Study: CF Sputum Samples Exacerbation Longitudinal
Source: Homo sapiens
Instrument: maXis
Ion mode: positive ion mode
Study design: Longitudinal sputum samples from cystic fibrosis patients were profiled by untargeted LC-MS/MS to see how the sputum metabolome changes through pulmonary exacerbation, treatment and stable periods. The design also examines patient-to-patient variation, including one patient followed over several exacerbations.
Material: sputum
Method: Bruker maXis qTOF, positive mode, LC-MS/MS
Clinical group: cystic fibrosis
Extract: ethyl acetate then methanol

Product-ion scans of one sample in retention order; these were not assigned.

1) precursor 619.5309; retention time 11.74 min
129.9874, 132 | 173.1551, 139 | 226.9569, 330 | 240.9167, 164 | 313.2764, 219 | 336.2713, 159 | 346.0195, 142 | 359.2564, 157 | 363.2907, 137 | 404.9255, 142 | 539.7653, 129 | 604.3918, 194 | 616.3643, 139 | 619.5311, 999.

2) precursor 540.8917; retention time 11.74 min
129.9899, 364 | 135.0036, 364 | 157.0618, 402 | 167.0683, 391 | 200.9563, 999 | 226.9526, 364 | 237.1720, 320 | 253.1495, 380 | 254.2812, 250 | 269.9681, 271 | 270.9795, 483 | 341.3559, 315 | 516.1794, 250 | 518.1981, 250.

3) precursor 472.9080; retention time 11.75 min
106.9512, 374 | 129.9942, 769 | 132.9861, 359 | 135.0004, 546 | 158.9681, 410 | 172.1117, 402 | 190.9176, 388 | 200.9525, 999 | 202.9877, 331 | 207.0970, 345 | 252.0961, 316 | 403.2946, 402 | 470.3509, 388 | 471.3509, 712.

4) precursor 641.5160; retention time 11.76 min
175.0326, 294 | 209.0779, 311 | 226.9543, 776 | 243.9442, 329 | 265.9643, 306 | 286.1313, 388 | 303.2148, 394 | 369.1961, 306 | 378.9149, 359 | 484.5402, 329 | 506.5710, 306 | 528.8672, 353 | 639.4129, 576 | 641.5138, 999.

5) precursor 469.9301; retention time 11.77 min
124.0484, 252 | 129.9878, 999 | 132.9852, 297 | 158.9606, 225 | 167.0683, 230 | 172.1158, 220 | 200.9513, 364 | 221.9820, 225 | 226.9508, 351 | 227.2524, 230 | 259.1311, 234 | 261.0923, 288 | 273.1494, 252 | 371.1374, 243.

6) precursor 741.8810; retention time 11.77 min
132.9907, 301 | 158.9625, 280 | 183.0880, 291 | 184.0748, 793 | 200.9525, 476 | 226.9554, 999 | 265.9673, 666 | 285.0114, 280 | 336.9301, 608 | 362.2767, 291 | 367.9162, 312 | 382.2953, 296 | 405.9247, 301 | 445.9861, 291.

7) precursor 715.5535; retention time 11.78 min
142.9404, 221 | 184.0697, 232 | 200.9513, 369 | 226.9538, 712 | 239.9631, 229 | 336.9359, 317 | 354.9128, 210 | 375.9322, 221 | 398.9022, 236 | 645.5468, 306 | 646.5510, 273 | 647.5649, 999 | 648.5576, 402 | 649.5704, 229.

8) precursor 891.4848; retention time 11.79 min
158.9653, 248 | 226.9538, 999 | 283.0225, 122 | 294.9427, 156 | 336.9176, 128 | 346.2195, 174 | 396.9172, 128 | 447.9216, 117 | 508.8759, 198 | 546.9327, 124 | 687.8699, 132 | 752.5707, 124 | 756.5585, 176 | 757.5683, 228.

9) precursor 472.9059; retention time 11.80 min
123.0419, 182 | 132.9884, 217 | 135.0041, 409 | 158.9631, 146 | 197.9753, 152 | 200.9536, 999 | 226.9463, 311 | 237.1045, 185 | 265.9623, 438 | 270.9806, 311 | 282.1526, 178 | 359.6866, 201 | 399.8846, 152 | 470.2473, 208.

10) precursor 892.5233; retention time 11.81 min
135.1082, 127 | 158.9628, 267 | 216.9258, 153 | 226.9544, 999 | 270.9893, 156 | 294.9418, 256 | 303.0831, 145 | 362.9370, 256 | 420.8830, 136 | 647.5782, 123 | 688.8568, 125 | 756.5589, 361 | 756.6129, 213 | 757.5622, 274.

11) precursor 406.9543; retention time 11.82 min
96.0847, 151 | 135.0037, 999 | 163.0769, 386 | 204.0637, 495 | 211.1001, 428 | 219.1033, 353 | 221.1170, 327 | 279.1486, 462 | 303.1628, 361 | 366.9167, 243 | 368.1796, 294.

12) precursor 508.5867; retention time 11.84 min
129.9874, 104 | 162.9498, 238 | 198.0895, 129 | 219.9289, 114 | 254.2844, 190 | 327.2201, 122 | 366.9167, 114 | 403.8583, 114 | 413.2714, 112 | 442.3161, 117 | 449.2704, 114 | 458.3218, 114 | 506.5809, 112 | 508.5847, 999.

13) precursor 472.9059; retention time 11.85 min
116.0575, 434 | 135.0017, 999 | 158.9683, 403 | 197.9887, 356 | 203.0699, 410 | 266.9844, 380 | 267.1177, 426 | 267.1600, 380 | 271.1008, 333 | 330.8881, 441 | 337.0893, 333 | 407.8597, 387 | 470.3423, 418 | 471.3357, 550.

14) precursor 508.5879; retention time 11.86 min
216.9258, 108 | 230.9244, 139 | 242.2840, 172 | 254.2812, 132 | 256.3036, 155 | 365.1842, 89 | 367.0806, 122 | 388.2461, 95 | 395.2458, 91 | 435.2126, 89 | 505.3426, 97 | 505.5502, 163 | 506.5724, 101 | 508.5849, 999.

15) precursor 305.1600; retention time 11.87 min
91.0557, 234 | 212.2380, 999 | 213.2511, 210 | 290.1820, 177 | 305.1582, 856.

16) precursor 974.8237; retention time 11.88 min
135.0481, 230 | 158.9708, 218 | 226.9546, 585 | 362.9327, 498 | 408.3904, 205 | 430.9224, 999 | 431.9264, 187 | 433.9057, 168 | 498.9081, 638 | 499.9276, 224 | 566.8955, 744 | 634.4505, 233 | 634.8744, 318 | 648.6590, 299.

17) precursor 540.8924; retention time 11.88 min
129.9881, 399 | 135.0043, 386 | 158.9675, 238 | 189.0468, 214 | 197.9794, 362 | 200.9537, 999 | 201.9569, 238 | 226.9527, 267 | 230.9293, 271 | 254.2971, 226 | 265.9640, 333 | 282.3181, 234 | 538.4022, 284 | 539.3745, 292.

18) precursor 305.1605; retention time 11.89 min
92.0564, 343 | 120.0797, 284 | 212.2394, 301 | 213.2366, 71 | 275.1430, 272 | 303.1316, 183 | 305.1569, 999.

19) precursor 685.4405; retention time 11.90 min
226.9566, 220 | 240.9630, 141 | 270.9828, 131 | 338.9664, 145 | 345.2203, 138 | 366.9014, 134 | 597.3328, 141 | 615.5056, 694 | 616.5026, 246 | 619.5323, 999 | 620.5328, 401 | 646.7764, 134 | 683.4453, 150 | 685.4414, 779.

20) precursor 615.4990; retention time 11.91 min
135.0088, 253 | 150.1288, 228 | 158.9615, 261 | 161.1006, 232 | 164.1512, 216 | 284.9207, 204 | 313.2776, 204 | 335.2611, 245 | 462.8707, 241 | 473.9142, 212 | 594.7430, 253 | 604.3624, 220 | 613.4131, 228 | 615.5012, 999.

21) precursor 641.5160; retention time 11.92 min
109.1025, 106 | 200.9597, 126 | 226.9532, 114 | 232.8960, 108 | 265.9589, 118 | 301.0320, 120 | 359.2557, 188 | 362.9134, 108 | 405.9327, 116 | 447.9047, 137 | 520.8199, 159 | 574.8478, 105 | 624.8323, 112 | 641.5179, 999.

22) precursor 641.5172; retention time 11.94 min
150.1337, 125 | 158.9619, 137 | 226.9570, 430 | 300.1210, 158 | 309.1242, 116 | 338.2888, 130 | 339.2962, 116 | 340.2904, 221 | 359.2539, 116 | 397.2186, 132 | 498.9047, 114 | 576.2706, 123 | 606.8945, 128 | 641.5145, 999.

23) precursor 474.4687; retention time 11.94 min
132.9833, 224 | 135.0037, 847 | 150.1264, 281 | 200.9574, 999 | 204.0609, 266 | 213.1145, 314 | 226.9525, 361 | 269.0337, 185 | 270.9812, 271 | 289.1793, 262 | 323.0574, 214 | 366.9129, 276 | 368.1605, 190 | 387.3251, 185.

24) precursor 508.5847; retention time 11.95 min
200.9569, 75 | 218.9236, 64 | 226.9543, 98 | 230.9320, 93 | 238.9561, 65 | 253.9227, 90 | 268.3095, 93 | 325.3723, 93 | 373.1684, 59 | 375.8722, 71 | 394.2730, 77 | 505.6576, 101 | 506.5710, 68 | 508.5847, 999.

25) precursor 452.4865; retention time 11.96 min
107.9601, 54 | 200.2048, 84 | 209.0722, 74 | 215.1181, 60 | 226.9525, 62 | 228.2304, 133 | 242.2871, 72 | 256.2647, 90 | 270.2826, 70 | 284.2995, 62 | 296.2993, 94 | 335.1482, 80 | 393.2068, 58 | 452.4854, 999.

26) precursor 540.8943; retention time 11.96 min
129.9898, 152 | 135.0018, 430 | 150.1264, 142 | 197.9719, 137 | 200.9550, 999 | 226.9526, 307 | 239.9724, 152 | 265.9735, 167 | 268.9636, 145 | 299.3113, 350 | 348.1960, 160 | 469.2897, 177 | 471.2448, 135 | 538.1436, 165.

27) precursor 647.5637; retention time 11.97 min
158.9656, 385 | 163.0693, 173 | 174.9405, 188 | 226.9569, 136 | 265.9664, 146 | 282.3176, 219 | 289.1692, 178 | 298.9086, 134 | 308.2955, 141 | 308.8898, 156 | 330.8989, 136 | 375.9455, 144 | 466.8828, 161 | 647.5621, 999.

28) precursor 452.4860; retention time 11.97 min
140.9558, 72 | 162.9371, 56 | 181.1249, 81 | 200.2015, 97 | 201.1968, 71 | 228.2359, 163 | 229.2459, 60 | 230.9244, 81 | 256.2666, 107 | 284.2980, 92 | 392.2208, 64 | 393.1555, 56 | 448.3302, 61 | 452.4882, 999.

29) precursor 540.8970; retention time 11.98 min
111.1199, 391 | 129.9873, 764 | 135.0042, 403 | 158.9734, 367 | 200.9561, 999 | 203.9898, 325 | 226.9559, 632 | 270.9790, 614 | 300.3176, 331 | 310.9289, 331 | 420.8759, 355 | 507.3193, 385 | 532.9393, 325 | 538.4022, 373.

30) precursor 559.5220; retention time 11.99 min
123.0375, 96 | 158.9617, 76 | 216.9245, 113 | 218.9246, 76 | 223.0924, 114 | 226.9536, 89 | 249.1534, 80 | 293.0333, 86 | 338.9041, 74 | 347.1829, 80 | 378.9110, 85 | 556.4312, 94 | 557.4269, 92 | 559.5206, 999.

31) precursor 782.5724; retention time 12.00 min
200.9597, 228 | 218.9207, 300 | 226.9515, 999 | 242.9323, 279 | 446.3434, 228 | 446.8811, 232 | 472.9096, 290 | 506.9070, 232 | 577.5278, 235 | 600.5090, 311 | 647.5704, 268 | 648.5662, 275 | 723.5046, 329 | 782.5659, 706.

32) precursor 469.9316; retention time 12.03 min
116.0554, 408 | 129.9874, 999 | 151.1254, 384 | 158.9656, 288 | 197.9777, 344 | 200.9549, 919 | 226.9595, 360 | 253.1432, 272 | 254.2717, 456 | 265.1081, 368 | 340.9038, 304 | 349.9102, 431 | 467.2957, 416 | 467.4033, 488.

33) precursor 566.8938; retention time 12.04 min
158.9644, 323 | 226.9531, 999 | 227.9627, 99 | 228.9547, 40 | 252.2676, 103 | 252.3111, 43 | 264.2719, 336 | 265.2728, 138 | 282.2786, 128 | 283.2817, 94 | 283.3071, 45 | 298.9121, 58 | 362.9324, 43 | 434.8939, 45.

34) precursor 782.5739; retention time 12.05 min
146.9832, 771 | 158.9656, 553 | 184.0731, 748 | 242.9254, 386 | 389.3073, 511 | 430.9247, 339 | 447.8963, 321 | 599.4973, 307 | 600.5138, 418 | 647.5706, 618 | 649.5530, 372 | 723.5103, 999 | 725.5150, 618 | 782.5645, 901.

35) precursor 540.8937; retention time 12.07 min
129.9887, 209 | 158.9637, 159 | 159.9684, 108 | 162.0492, 101 | 197.9786, 116 | 200.9537, 999 | 226.9543, 123 | 249.1157, 118 | 254.2939, 103 | 270.9830, 112 | 283.2770, 105 | 300.3141, 103 | 315.1932, 134 | 391.1809, 129.

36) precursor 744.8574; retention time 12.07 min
184.0805, 301 | 226.9512, 999 | 308.3130, 291 | 334.9478, 286 | 336.9323, 776 | 362.9309, 509 | 404.9131, 786 | 406.9810, 320 | 430.9146, 562 | 472.9095, 819 | 474.9503, 383 | 605.5557, 393 | 668.8058, 286 | 675.5908, 500.

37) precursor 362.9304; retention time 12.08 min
90.9795, 507 | 158.9671, 999 | 200.9541, 477 | 201.1093, 410 | 207.0884, 410 | 215.0422, 462 | 221.1377, 522 | 226.9527, 716 | 230.0663, 664 | 232.0568, 500 | 238.9807, 328 | 333.1727, 328 | 334.2452, 306 | 361.1526, 343.

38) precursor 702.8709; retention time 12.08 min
97.1057, 43 | 158.9650, 167 | 184.0751, 49 | 226.9540, 999 | 227.9581, 100 | 242.9257, 44 | 294.9441, 91 | 339.2843, 66 | 362.9331, 295 | 364.9308, 50 | 376.8915, 45 | 390.8582, 44 | 430.9213, 99 | 566.9020, 49.

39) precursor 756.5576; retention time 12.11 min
146.9830, 999 | 158.9706, 217 | 184.0728, 839 | 200.9512, 322 | 226.9538, 728 | 336.9253, 214 | 352.8994, 319 | 362.9286, 239 | 551.5046, 310 | 573.4958, 479 | 574.4940, 326 | 697.4819, 702 | 698.4996, 405 | 756.5569, 820.

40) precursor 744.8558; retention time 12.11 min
184.0751, 324 | 200.9556, 327 | 226.9519, 999 | 265.9632, 400 | 336.9299, 324 | 362.9269, 271 | 382.3123, 271 | 404.9081, 435 | 406.9538, 247 | 472.9020, 626 | 474.9421, 446 | 540.8937, 707 | 608.8720, 289 | 641.0193, 219.

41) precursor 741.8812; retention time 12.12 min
158.9631, 783 | 226.9523, 826 | 265.9703, 460 | 336.9366, 805 | 362.9207, 676 | 401.9385, 841 | 430.9207, 633 | 469.9316, 999 | 472.9108, 747 | 499.9143, 467 | 537.9121, 496 | 608.8595, 661 | 725.6272, 496 | 739.6724, 654.

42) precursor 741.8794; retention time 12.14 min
136.1141, 261 | 183.0935, 277 | 184.0735, 546 | 200.9543, 428 | 226.9519, 999 | 265.9677, 775 | 294.9384, 342 | 336.9303, 938 | 362.9475, 322 | 401.9349, 298 | 405.9895, 261 | 472.9529, 391 | 498.8869, 249 | 640.8580, 261.

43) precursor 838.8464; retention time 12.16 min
129.9942, 103 | 200.9512, 94 | 226.9533, 461 | 265.9740, 111 | 294.9428, 246 | 362.9282, 452 | 422.8911, 93 | 430.9204, 999 | 431.9302, 117 | 432.9253, 90 | 498.9110, 106 | 566.8868, 145 | 567.8970, 91 | 713.0303, 94.

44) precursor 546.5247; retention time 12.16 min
135.0065, 331 | 140.9629, 219 | 158.9631, 190 | 216.9229, 176 | 226.9645, 226 | 234.9764, 183 | 236.9881, 194 | 247.0124, 216 | 265.9643, 190 | 413.2582, 183 | 505.7874, 183 | 543.3871, 180 | 543.4382, 183 | 546.5263, 999.

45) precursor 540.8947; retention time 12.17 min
129.9942, 199 | 130.9695, 151 | 135.0071, 249 | 158.9662, 193 | 197.9764, 166 | 200.9537, 999 | 226.9622, 172 | 270.3018, 178 | 270.9800, 492 | 434.8847, 184 | 471.3182, 169 | 495.3991, 225 | 538.4946, 225 | 538.6080, 365.

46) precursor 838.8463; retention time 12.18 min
150.1313, 103 | 226.9528, 775 | 227.9564, 98 | 294.9392, 245 | 362.9330, 552 | 363.9304, 108 | 430.9167, 999 | 431.9273, 118 | 432.9206, 118 | 498.9042, 305 | 566.8901, 160 | 581.3507, 103 | 715.6260, 98 | 834.5534, 120.

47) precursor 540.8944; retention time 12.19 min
129.9843, 459 | 135.0042, 399 | 167.0117, 138 | 197.9785, 167 | 199.0065, 130 | 200.9531, 999 | 226.0001, 136 | 226.9522, 136 | 270.9775, 232 | 282.3198, 167 | 356.8763, 154 | 385.1973, 133 | 502.4584, 141 | 538.6084, 193.

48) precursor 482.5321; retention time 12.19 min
230.2504, 168 | 230.9213, 192 | 240.2653, 155 | 254.2899, 204 | 255.1324, 274 | 285.1122, 198 | 295.1460, 155 | 301.1459, 137 | 311.3045, 131 | 414.2713, 137 | 422.8502, 140 | 464.5108, 180 | 480.3350, 155 | 482.5331, 999.

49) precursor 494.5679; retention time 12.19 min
116.0532, 130 | 125.0034, 128 | 128.9661, 123 | 158.9656, 120 | 218.9325, 152 | 242.2933, 120 | 246.9874, 142 | 251.1333, 135 | 270.9238, 128 | 298.9121, 137 | 359.1470, 128 | 382.8767, 125 | 435.2209, 128 | 494.5735, 999.

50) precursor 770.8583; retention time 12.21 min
135.0032, 68 | 158.9647, 221 | 164.0092, 77 | 184.0748, 255 | 226.9525, 999 | 294.9422, 125 | 362.9314, 704 | 430.9182, 496 | 470.9467, 81 | 498.9082, 91 | 508.5797, 116 | 517.8447, 72 | 694.4677, 68 | 712.5149, 74.

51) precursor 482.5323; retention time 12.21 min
140.9724, 102 | 194.9786, 156 | 200.9512, 164 | 218.9207, 125 | 226.9490, 191 | 255.2954, 110 | 265.9740, 108 | 283.3239, 112 | 307.1434, 110 | 464.5181, 196 | 480.5113, 121 | 480.5443, 108 | 480.9633, 114 | 482.5342, 999.

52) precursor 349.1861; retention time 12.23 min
92.0583, 125 | 128.0028, 222 | 129.9897, 158 | 164.9324, 100 | 254.9544, 18 | 263.1351, 143 | 278.0292, 125 | 281.1439, 183 | 347.1903, 131 | 349.1847, 999.

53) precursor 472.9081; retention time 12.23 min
90.9788, 441 | 123.0463, 317 | 129.9910, 576 | 135.0052, 999 | 158.9646, 429 | 195.0620, 323 | 226.2185, 382 | 230.9334, 347 | 270.9828, 400 | 351.1509, 317 | 362.9741, 311 | 457.3083, 359 | 470.2905, 376 | 471.3389, 394.

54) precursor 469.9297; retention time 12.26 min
129.9884, 999 | 132.9792, 320 | 135.0065, 478 | 142.1207, 289 | 158.9660, 377 | 197.9761, 616 | 198.9812, 383 | 200.9613, 760 | 265.9628, 402 | 315.2003, 352 | 330.8808, 289 | 365.2717, 289 | 437.3201, 264 | 455.2848, 276.

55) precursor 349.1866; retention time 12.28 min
150.1313, 353 | 231.0665, 250 | 232.0659, 206 | 263.1642, 293 | 265.0595, 76 | 293.1288, 250 | 337.0199, 33 | 347.2052, 282 | 347.2645, 201 | 349.1904, 999.

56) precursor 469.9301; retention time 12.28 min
129.9877, 999 | 146.9875, 177 | 158.9581, 169 | 197.9742, 205 | 200.9484, 169 | 207.0970, 217 | 224.8556, 140 | 265.9625, 180 | 315.1438, 144 | 332.1164, 201 | 333.1146, 241 | 350.9682, 160 | 431.3145, 160 | 467.2355, 180.

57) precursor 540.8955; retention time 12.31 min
129.9884, 349 | 130.9900, 170 | 135.0039, 313 | 158.9643, 210 | 197.9719, 167 | 200.9539, 999 | 226.9552, 167 | 251.1364, 191 | 265.9675, 194 | 284.2928, 173 | 339.1533, 176 | 479.5327, 173 | 503.0161, 185 | 538.5986, 282.

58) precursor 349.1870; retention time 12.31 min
148.0051, 264 | 221.0756, 169 | 232.0659, 165 | 239.1622, 127 | 333.1219, 134 | 347.2460, 211 | 349.1866, 999.

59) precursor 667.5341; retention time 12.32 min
134.9995, 122 | 158.9699, 204 | 200.9547, 195 | 226.9534, 505 | 270.9899, 131 | 311.2980, 186 | 362.9277, 365 | 378.2102, 152 | 382.3084, 150 | 476.8866, 143 | 551.5175, 122 | 602.4509, 127 | 665.4579, 136 | 667.5320, 999.

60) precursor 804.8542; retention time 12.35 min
184.0740, 231 | 226.9526, 999 | 243.9473, 356 | 336.9337, 217 | 362.9348, 275 | 430.9056, 213 | 464.1518, 195 | 498.9067, 309 | 556.7880, 206 | 634.8766, 228 | 667.5258, 371 | 694.8820, 195 | 760.5173, 224 | 788.5998, 198.

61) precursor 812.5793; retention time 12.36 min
135.1066, 146 | 146.9779, 153 | 150.1284, 999 | 151.1319, 218 | 158.9670, 142 | 184.0753, 152 | 226.9540, 292 | 265.9634, 224 | 270.9816, 200 | 336.9308, 218 | 404.9201, 220 | 469.9293, 272 | 472.9080, 194 | 810.5988, 188.

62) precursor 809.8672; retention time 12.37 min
120.9886, 181 | 135.0019, 166 | 150.1281, 999 | 184.0745, 524 | 226.9556, 503 | 265.9624, 279 | 333.9529, 176 | 336.9271, 296 | 362.9322, 621 | 401.9421, 240 | 404.9207, 340 | 472.9119, 314 | 476.9518, 166 | 706.8314, 169.

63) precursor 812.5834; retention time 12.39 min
146.9827, 161 | 150.1279, 999 | 151.1320, 312 | 184.0739, 447 | 200.9531, 141 | 226.9540, 279 | 265.9655, 234 | 336.9290, 267 | 353.9948, 123 | 362.9286, 143 | 404.9238, 138 | 430.9084, 155 | 627.5482, 130 | 810.6022, 161.

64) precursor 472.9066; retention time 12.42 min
129.9866, 347 | 135.0047, 454 | 150.1362, 411 | 158.9639, 401 | 163.0007, 305 | 197.9747, 337 | 200.9555, 726 | 273.1823, 289 | 317.1856, 278 | 352.9284, 326 | 375.2666, 374 | 429.2173, 246 | 471.3389, 999 | 471.3744, 240.

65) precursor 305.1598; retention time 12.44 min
91.0569, 440 | 212.2322, 440 | 213.2423, 384 | 220.1002, 328 | 277.1604, 384 | 293.1969, 335 | 303.1801, 300 | 305.1603, 999.

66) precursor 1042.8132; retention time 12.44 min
104.1054, 561 | 226.9490, 999 | 270.9828, 492 | 271.9764, 446 | 362.9172, 584 | 430.9273, 599 | 474.9242, 430 | 498.9057, 645 | 530.5278, 484 | 566.8854, 845 | 572.8502, 430 | 634.8837, 507 | 702.8674, 945 | 770.8401, 484.

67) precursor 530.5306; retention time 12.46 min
123.1236, 306 | 129.9892, 198 | 135.0042, 301 | 158.9692, 258 | 159.9684, 202 | 200.9597, 370 | 219.9585, 202 | 226.9522, 999 | 228.9657, 198 | 343.2191, 220 | 445.3685, 198 | 499.3049, 220 | 528.4005, 198 | 530.5310, 482.

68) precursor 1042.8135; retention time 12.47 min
226.9570, 516 | 362.9232, 329 | 430.9188, 401 | 447.8963, 307 | 498.9156, 999 | 530.5299, 346 | 531.5275, 478 | 548.8426, 329 | 566.9001, 406 | 579.9025, 307 | 602.3826, 368 | 634.8894, 527 | 662.8385, 335 | 702.8722, 593.

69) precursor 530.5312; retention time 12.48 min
151.1254, 126 | 158.9656, 144 | 161.0172, 198 | 181.1008, 176 | 226.9532, 219 | 284.1251, 155 | 318.2108, 137 | 321.0715, 201 | 330.2476, 133 | 471.3398, 140 | 473.2169, 244 | 483.3624, 147 | 496.3209, 270 | 530.5315, 999.

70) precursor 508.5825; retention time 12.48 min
129.9897, 38 | 136.1187, 40 | 271.0057, 40 | 273.9130, 36 | 298.9327, 40 | 333.2090, 42 | 341.3559, 37 | 371.1604, 44 | 429.8319, 45 | 464.5090, 38 | 469.3199, 38 | 475.2973, 37 | 477.2822, 40 | 508.5795, 999.

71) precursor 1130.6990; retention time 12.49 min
226.9555, 308 | 363.9340, 113 | 446.8986, 128 | 496.9418, 132 | 566.8878, 111 | 629.5424, 119 | 719.8488, 121 | 885.0261, 119 | 994.7374, 999 | 995.6515, 196 | 995.7302, 757 | 996.7437, 300 | 997.7239, 142 | 1056.8523, 138.

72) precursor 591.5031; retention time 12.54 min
158.9606, 241 | 189.0194, 299 | 205.0885, 214 | 226.9536, 433 | 230.9274, 192 | 251.1301, 196 | 273.1855, 232 | 287.1556, 214 | 349.1660, 241 | 385.1231, 196 | 517.2833, 205 | 573.4839, 196 | 589.4374, 299 | 591.4962, 999.

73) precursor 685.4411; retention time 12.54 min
150.1277, 298 | 158.9706, 268 | 226.9539, 234 | 298.9293, 288 | 331.1850, 219 | 343.2301, 219 | 362.9096, 288 | 379.9384, 323 | 434.8867, 214 | 604.8567, 253 | 617.5215, 785 | 683.4576, 393 | 683.6328, 348 | 685.4473, 999.

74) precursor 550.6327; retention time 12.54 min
140.9624, 183 | 186.9946, 169 | 298.8708, 176 | 343.2227, 194 | 349.1176, 197 | 352.9396, 187 | 464.5292, 173 | 482.2692, 277 | 487.1898, 197 | 505.5099, 187 | 508.5468, 999 | 518.3430, 169 | 533.3115, 183 | 550.6367, 726.

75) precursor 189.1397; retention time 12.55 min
93.0693, 300 | 98.9422, 320 | 107.0727, 221 | 134.0987, 999 | 135.0981, 266 | 148.1154, 256 | 149.1191, 404 | 150.1250, 280 | 159.1039, 295 | 160.1080, 280 | 171.0898, 261 | 173.1080, 256 | 174.1260, 261 | 189.1426, 600.

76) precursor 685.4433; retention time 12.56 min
175.0985, 429 | 222.8873, 389 | 237.1107, 496 | 270.9828, 382 | 362.9324, 523 | 397.2464, 416 | 405.1792, 402 | 523.1662, 396 | 544.5337, 396 | 617.5079, 496 | 617.5459, 872 | 618.5130, 523 | 619.5322, 496 | 685.4435, 999.

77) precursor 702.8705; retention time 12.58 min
158.9662, 80 | 184.0787, 97 | 193.1405, 59 | 196.0695, 45 | 226.9528, 999 | 227.9535, 73 | 267.0884, 43 | 281.1206, 54 | 294.9412, 160 | 297.9460, 48 | 362.9300, 215 | 434.8930, 44 | 498.9003, 56 | 700.6162, 87.

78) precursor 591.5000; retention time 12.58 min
125.1347, 269 | 148.0003, 302 | 199.1553, 302 | 206.1158, 258 | 226.9530, 505 | 252.9722, 274 | 278.9525, 296 | 280.9137, 296 | 336.9322, 307 | 340.3565, 318 | 533.3666, 291 | 570.8727, 280 | 589.4083, 307 | 591.5038, 999.

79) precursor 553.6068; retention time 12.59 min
129.9874, 157 | 175.0721, 154 | 197.0824, 171 | 200.9545, 157 | 216.9221, 171 | 226.9552, 182 | 265.9629, 165 | 461.2365, 188 | 508.5486, 999 | 509.5587, 452 | 550.6371, 196 | 551.3799, 168 | 551.4988, 157 | 551.6393, 285.

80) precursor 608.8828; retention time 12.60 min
135.0019, 250 | 151.1303, 138 | 200.9521, 999 | 226.9574, 420 | 265.9668, 356 | 267.9673, 141 | 270.9758, 244 | 271.9731, 149 | 282.3215, 173 | 312.3413, 167 | 336.9305, 194 | 508.5573, 151 | 572.8550, 151 | 607.3077, 159.

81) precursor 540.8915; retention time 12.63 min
123.0441, 198 | 129.9874, 181 | 135.0032, 630 | 149.1040, 201 | 199.9875, 174 | 200.9544, 999 | 226.9507, 278 | 265.9772, 184 | 270.9828, 181 | 342.1433, 178 | 424.4847, 188 | 477.2039, 205 | 538.4899, 178 | 538.6035, 258.

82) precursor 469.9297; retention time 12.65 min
129.9892, 999 | 130.9946, 159 | 135.0042, 183 | 146.9875, 176 | 197.9771, 207 | 200.9541, 410 | 220.1002, 217 | 226.9490, 278 | 255.0371, 200 | 267.9771, 193 | 280.9204, 156 | 332.0367, 132 | 402.8471, 149 | 467.5012, 318.

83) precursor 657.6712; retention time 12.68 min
150.1289, 999 | 152.1940, 75 | 158.9641, 193 | 200.9512, 87 | 226.9539, 186 | 294.9477, 89 | 315.0449, 95 | 374.9275, 75 | 375.9532, 107 | 439.2117, 78 | 464.8767, 87 | 523.3256, 97 | 654.5808, 166 | 655.7712, 80.

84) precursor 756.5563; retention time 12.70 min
146.9825, 547 | 158.9656, 276 | 184.0773, 438 | 226.9541, 268 | 227.9610, 176 | 251.1743, 179 | 414.8670, 176 | 551.5087, 198 | 573.4818, 360 | 685.4344, 201 | 697.4963, 578 | 698.4775, 363 | 698.5312, 226 | 756.5544, 999.

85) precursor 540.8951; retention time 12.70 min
129.9897, 311 | 132.9884, 219 | 135.0065, 666 | 158.9641, 390 | 159.9650, 250 | 197.9734, 311 | 200.0072, 237 | 200.9559, 999 | 202.9877, 232 | 226.9532, 442 | 270.9787, 609 | 271.0450, 241 | 320.9753, 215 | 538.5887, 219.

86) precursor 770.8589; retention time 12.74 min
158.9662, 93 | 183.0854, 64 | 184.0771, 131 | 200.9545, 101 | 226.9528, 999 | 227.9610, 87 | 294.9405, 379 | 362.9281, 407 | 415.2076, 62 | 430.9178, 344 | 431.9243, 73 | 531.4884, 68 | 627.5565, 79 | 768.5546, 100.

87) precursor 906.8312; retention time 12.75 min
226.9542, 525 | 227.9580, 150 | 294.9412, 223 | 311.1009, 158 | 362.9310, 523 | 430.9192, 999 | 472.9111, 181 | 498.9026, 396 | 566.8943, 375 | 567.9165, 155 | 634.8792, 186 | 770.8702, 197 | 782.5699, 186 | 904.7260, 153.

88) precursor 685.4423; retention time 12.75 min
122.9382, 198 | 150.1290, 217 | 226.9496, 317 | 229.0726, 233 | 242.9350, 252 | 265.9643, 214 | 354.3880, 195 | 366.8997, 202 | 371.9238, 225 | 410.9281, 195 | 411.1178, 202 | 434.9179, 191 | 640.7875, 198 | 685.4404, 999.

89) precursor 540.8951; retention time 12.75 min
121.0674, 279 | 129.9883, 533 | 132.9838, 237 | 135.0047, 605 | 158.9668, 237 | 176.0742, 233 | 200.9510, 999 | 202.9621, 241 | 226.1407, 224 | 254.2876, 245 | 265.9654, 631 | 289.1252, 250 | 356.0760, 237 | 538.5924, 305.

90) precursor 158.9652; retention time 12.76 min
131.0677, 486 | 144.0944, 486 | 145.0760, 442 | 145.1475, 133 | 146.0804, 999 | 147.0817, 88 | 147.9785, 451.

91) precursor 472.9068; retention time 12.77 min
129.9870, 559 | 132.9940, 480 | 135.0049, 999 | 135.0481, 322 | 158.9606, 354 | 184.8914, 299 | 200.9559, 928 | 202.9933, 378 | 226.9514, 268 | 270.0335, 346 | 271.9961, 354 | 280.9137, 322 | 337.2757, 252 | 471.3369, 409.
